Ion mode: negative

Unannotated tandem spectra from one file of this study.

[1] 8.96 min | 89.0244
43.019 78
89.024 999

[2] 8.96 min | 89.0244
43.019 102
89.024 999

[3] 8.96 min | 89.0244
43.019 102
89.024 999

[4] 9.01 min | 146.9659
61.988 999
66.010 36
146.966 39

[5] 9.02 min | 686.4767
686.477 999

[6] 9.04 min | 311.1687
183.012 477
311.169 999

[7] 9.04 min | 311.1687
183.012 472
311.169 999

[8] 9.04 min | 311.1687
183.012 519
311.169 999

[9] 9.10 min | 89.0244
43.019 74
89.024 999

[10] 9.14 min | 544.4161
60.491 49
544.417 999

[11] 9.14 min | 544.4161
60.492 49
544.418 999

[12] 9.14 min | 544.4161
544.416 999

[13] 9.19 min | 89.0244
80.002 383
89.024 999

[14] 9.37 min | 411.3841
202.079 49
365.379 252
411.385 999

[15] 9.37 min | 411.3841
365.379 222
411.385 999

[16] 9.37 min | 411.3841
365.379 207
411.384 999

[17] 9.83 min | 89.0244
43.019 87
89.025 999

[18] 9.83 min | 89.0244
43.019 67
89.024 999

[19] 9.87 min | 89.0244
43.019 162
89.024 999

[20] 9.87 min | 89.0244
43.019 165
89.024 999

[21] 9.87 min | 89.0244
43.019 226
89.024 999

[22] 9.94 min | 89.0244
43.019 66
89.025 999

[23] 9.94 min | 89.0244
43.019 79
89.025 999

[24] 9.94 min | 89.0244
43.019 76
89.024 999

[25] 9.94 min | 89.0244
43.019 94
89.024 999

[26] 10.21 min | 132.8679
115.921 400
132.868 999

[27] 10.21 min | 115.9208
113.926 44
115.921 999

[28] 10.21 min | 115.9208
99.926 29
115.921 999

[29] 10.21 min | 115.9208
99.926 35
115.921 999

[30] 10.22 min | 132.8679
132.868 999
